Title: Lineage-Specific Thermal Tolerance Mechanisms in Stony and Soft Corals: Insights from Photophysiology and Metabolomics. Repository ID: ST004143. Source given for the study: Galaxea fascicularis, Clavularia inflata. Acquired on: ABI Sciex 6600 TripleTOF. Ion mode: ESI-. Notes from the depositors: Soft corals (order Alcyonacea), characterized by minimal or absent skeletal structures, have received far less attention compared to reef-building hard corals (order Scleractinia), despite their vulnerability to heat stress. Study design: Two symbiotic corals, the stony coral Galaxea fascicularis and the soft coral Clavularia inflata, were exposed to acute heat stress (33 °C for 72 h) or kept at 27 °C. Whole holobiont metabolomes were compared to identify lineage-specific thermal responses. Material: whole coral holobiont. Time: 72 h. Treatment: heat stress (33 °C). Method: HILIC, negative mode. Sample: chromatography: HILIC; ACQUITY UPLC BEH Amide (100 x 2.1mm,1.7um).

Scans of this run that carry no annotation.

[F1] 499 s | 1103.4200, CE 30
mass,Int.
754.2997,100
754.2661,67
405.1517,85

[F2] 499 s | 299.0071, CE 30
mass,Int.
240.9113,74
223.0321,100
217.0050,28
198.9974,20
198.9820,13
172.9592,82
158.9249,12
156.9760,12
137.0233,11
59.0162,70

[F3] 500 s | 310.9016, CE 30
mass,Int.
274.8817,100
232.9255,25
214.9172,7

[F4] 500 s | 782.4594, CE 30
mass,Int.
782.4636,100
780.7315,1
740.4491,4
722.2280,1
141.0191,1

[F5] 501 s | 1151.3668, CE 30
mass,Int.
1133.3849,26
1133.3541,18
1133.3278,10
1031.3685,5
1031.3395,100
1028.0634,12
989.3314,41
989.2760,26
971.3100,3
827.2580,25

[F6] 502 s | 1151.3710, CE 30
mass,Int.
1151.3767,80
1133.3771,78
1133.3359,47
1133.2936,31
1031.3557,100
1031.3173,83
989.3137,20
869.3282,31
869.2767,32
827.2720,29

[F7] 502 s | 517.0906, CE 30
mass,Int.
438.8752,7
265.1439,100
59.0135,4

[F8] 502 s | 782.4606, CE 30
mass,Int.
782.4668,100
738.7503,2
654.3597,3
59.0122,1

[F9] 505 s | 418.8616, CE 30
mass,Int.
400.8744,26
358.9257,17
358.8462,29
358.8257,29
356.8471,23
356.8038,25
341.8301,15
340.8260,100
260.8539,16
59.0151,18

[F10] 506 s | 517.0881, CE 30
mass,Int.
480.8630,2
480.8320,3
438.8113,3
265.1465,100
225.2367,2

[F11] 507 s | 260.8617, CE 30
mass,Int.
201.0092,75
157.0205,100
116.9504,58

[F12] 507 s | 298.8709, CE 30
mass,Int.
280.8672,21
262.8726,100
260.8568,50
223.0256,55
216.9006,18
198.9880,87
172.9631,32
158.9315,47
78.9596,33

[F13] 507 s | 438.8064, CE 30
mass,Int.
340.8400,2
265.1474,100

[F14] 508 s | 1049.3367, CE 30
mass,Int.
989.3220,100
929.3163,2
929.2739,14
869.2692,7
827.2935,7
827.2572,7
665.2242,10
485.1646,3

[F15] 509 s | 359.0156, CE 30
mass,Int.
340.8272,90
296.9261,12
270.8755,10
260.8595,100
258.9209,11
238.8954,15
217.0040,19
201.0251,13
194.9335,10
59.0150,26

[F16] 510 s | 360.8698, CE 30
mass,Int.
342.8336,46
300.8920,21
300.8582,100
298.8828,46
280.8733,28
265.1526,64
262.8603,73
260.9500,27
78.9573,22
59.0153,41

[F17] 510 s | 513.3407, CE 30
mass,Int.
496.3345,93
145.0976,100
59.0148,48

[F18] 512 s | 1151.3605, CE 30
mass,Int.
1091.3737,54
1073.3479,18
1060.5844,27
989.3577,38
989.3264,74
989.2864,100
929.3099,42
911.2856,33
827.2996,16
827.2501,84

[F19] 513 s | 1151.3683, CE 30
mass,Int.
1151.3593,100
1091.3623,12
1073.3342,54
989.3386,78
989.3078,14
989.2946,29
929.3187,39
827.2695,41

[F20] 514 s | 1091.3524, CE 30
mass,Int.
1073.3767,91
1073.3497,100
1073.2930,38
1031.3459,52
1031.3171,22
1031.2562,30
629.1957,29

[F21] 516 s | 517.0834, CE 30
mass,Int.
265.1442,100

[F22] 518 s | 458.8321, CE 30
mass,Int.
440.8600,29
440.8188,40
440.7954,34
422.8741,66
422.8417,34
396.8779,71
380.8629,100
380.8091,75
358.8678,31
238.8867,53

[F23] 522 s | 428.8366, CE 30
mass,Int.
374.8875,68
328.8836,51
314.8463,50
302.9333,61
286.9201,83
254.8845,63
248.9786,52
234.9121,64
116.9283,100
59.0151,91

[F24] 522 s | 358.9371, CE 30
mass,Int.
340.8311,85
296.8859,7
280.9227,16
260.8584,100
258.8883,7
217.0005,33
201.0245,12
156.9815,9
78.9582,7
59.0147,20

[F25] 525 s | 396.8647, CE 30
mass,Int.
378.8536,56
378.8084,44
360.8595,96
360.8155,85
342.8574,41
318.8864,100
318.8610,55
316.8135,55
300.8431,70
59.0149,98

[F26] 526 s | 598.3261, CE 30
mass,Int.
598.3298,100
580.3388,6
580.3162,17
568.3247,17
568.3039,5
536.7341,3
500.7684,4
480.8062,3
242.1559,4
59.0134,2

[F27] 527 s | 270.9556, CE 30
mass,Int.
262.8627,22
252.9194,23
192.8862,34
188.9453,33
154.9442,24
138.9154,23
114.9322,100
96.9733,27
96.9619,42
95.9774,21

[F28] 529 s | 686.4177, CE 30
mass,Int.
686.4200,100
642.3862,14
475.4586,1
141.0157,1

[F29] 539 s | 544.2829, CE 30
mass,Int.
544.2812,100
527.2587,12
526.2763,9
514.3179,9
514.2676,45
509.2575,9
497.2487,21
265.1670,5
61.9913,2
59.0127,2

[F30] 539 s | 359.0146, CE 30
mass,Int.
340.8649,8
340.8276,49
298.8973,10
260.8602,100
258.8890,16
252.8821,7
238.8831,7
217.0007,28
201.0261,10
59.0134,23

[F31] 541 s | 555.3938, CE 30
mass,Int.
555.3971,100
538.3726,2
513.3785,5
475.2914,4
245.7715,2
243.2699,1
241.7290,5
240.8955,1
173.1084,4
131.0809,1

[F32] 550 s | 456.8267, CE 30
mass,Int.
438.7746,39
420.8624,98
420.8364,42
396.8622,97
394.8522,41
378.8657,50
376.8526,100
360.8634,28
356.8909,84
340.8192,40

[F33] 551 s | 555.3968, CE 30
mass,Int.
555.4034,100
538.3623,2
519.7828,11
513.3749,7
265.1544,8
173.1049,4
145.0935,2
131.0836,3
78.9579,2
59.0129,2

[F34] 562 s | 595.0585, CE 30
mass,Int.
576.7537,12
558.7541,12
550.8419,16
540.8238,15
511.2913,11
479.7945,18
265.1721,15
265.1464,100
141.0145,9
59.0146,7

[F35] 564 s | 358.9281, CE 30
mass,Int.
340.8322,90
298.8970,16
270.8759,18
260.8625,100
258.9151,26
258.8818,15
217.0080,18
201.0233,17
61.9887,16
59.0139,75

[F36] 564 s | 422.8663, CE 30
mass,Int.
404.8818,70
378.8482,68
378.8230,45
362.8590,100
360.8663,55
322.8972,52
322.8480,52
296.9171,52
258.9655,45
59.0139,63

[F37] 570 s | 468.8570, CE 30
mass,Int.
432.9330,46
406.8211,22
399.7899,37
380.8926,100
362.8951,28
330.9210,7
238.8946,6
145.0978,22
59.0133,25

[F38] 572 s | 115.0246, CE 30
mass,Int.
97.9301,100
59.0158,5

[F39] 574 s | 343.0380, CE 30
mass,Int.
298.9258,34
283.2604,100
282.8924,22
282.8711,44
242.8889,31
216.9229,23
201.0253,98
178.9592,26
61.9896,21
59.0143,94

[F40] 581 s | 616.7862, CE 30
mass,Int.
598.7462,34
580.8157,56
580.7738,45
562.7599,100
520.8116,21
520.7411,43
516.7891,32
456.8494,14
265.1442,23
59.0138,18

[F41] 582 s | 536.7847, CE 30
mass,Int.
518.7716,8
500.7957,100
500.7461,17
482.8296,49
474.8335,8
456.8377,48
418.8644,38
141.0125,4

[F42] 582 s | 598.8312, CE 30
mass,Int.
580.7712,40
580.7476,100
562.8168,59
562.7828,39
544.8202,19
536.7760,58
520.8608,57
518.8419,19
478.8631,54
59.0165,26

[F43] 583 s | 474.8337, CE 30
mass,Int.
438.8791,39
438.8129,8
438.7909,16
420.8125,44
414.8992,23
412.8253,100
392.8519,15
374.8510,57
338.8509,7
59.0137,11

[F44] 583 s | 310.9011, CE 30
mass,Int.
292.8894,2
274.8808,100
232.9251,4

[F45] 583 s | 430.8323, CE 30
mass,Int.
412.8177,100
368.8336,41
339.9263,13
59.0128,30

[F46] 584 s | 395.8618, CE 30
mass,Int.
377.8600,50
377.8383,67
359.9151,39
359.8632,29
279.9179,59
255.8860,100
255.8678,33
177.9040,28
116.9309,32
59.0135,66

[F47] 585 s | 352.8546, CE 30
mass,Int.
352.8556,100
316.8327,19
272.8614,18
238.8721,33
116.9371,46
61.9891,25
59.0150,53

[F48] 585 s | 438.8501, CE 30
mass,Int.
265.1461,100

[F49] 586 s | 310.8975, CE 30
mass,Int.
292.8899,2
274.8812,100
232.9258,3

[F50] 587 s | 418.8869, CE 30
mass,Int.
400.8759,27
400.8450,100
382.8400,25
358.8723,66
340.8661,99
338.8332,17
318.8860,38
275.8820,21
274.8884,23
59.0158,28

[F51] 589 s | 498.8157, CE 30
mass,Int.
480.8760,16
480.8375,33
480.7892,12
462.8453,72
462.8214,36
462.8040,100
444.8545,31
418.8293,30
325.1910,55
248.9776,70

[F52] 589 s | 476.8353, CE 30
mass,Int.
458.8459,34
458.7858,17
440.8548,17
440.8328,100
422.8583,86
422.8440,16
422.8310,24
414.8214,73
396.8130,20
340.8590,37

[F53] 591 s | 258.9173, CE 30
mass,Int.
258.9191,47
240.9145,100
214.9172,77
196.9009,25
59.0156,9

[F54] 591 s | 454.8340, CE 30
mass,Int.
418.8346,75
418.8169,100
400.8410,82
352.8509,31
116.9312,70
43.0002,16

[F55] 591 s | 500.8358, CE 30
mass,Int.
464.8929,53
464.8603,40
464.8207,100
446.8700,13
394.8149,12
42.9990,32

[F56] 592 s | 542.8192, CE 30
mass,Int.
524.8663,24
524.8160,100
506.8311,68
506.8165,32
506.7913,54
488.8071,30
480.7984,26
464.8400,33
462.8138,33
442.8290,35

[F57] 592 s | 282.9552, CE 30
mass,Int.
248.9788,100
239.0070,3
238.9506,7
216.9129,3
145.1016,3
96.9708,8
78.9604,6
61.9872,5
59.0145,5

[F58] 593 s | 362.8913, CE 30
mass,Int.
344.8883,40
300.8662,19
280.8972,38
278.9524,15
278.9380,51
265.1420,39
259.9240,25
238.9057,100
225.0830,16
59.0143,24

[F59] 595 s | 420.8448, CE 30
mass,Int.
402.8457,64
384.9084,42
384.8777,87
384.8316,100
342.8661,28
340.8477,45
336.8487,36
317.8902,41
274.8757,33
59.0132,41

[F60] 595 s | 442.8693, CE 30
mass,Int.
424.8541,100
422.1389,34
421.4011,68
421.0382,61
418.4536,61
417.7270,49
416.1574,34
380.8539,60
362.8375,38
339.8643,44
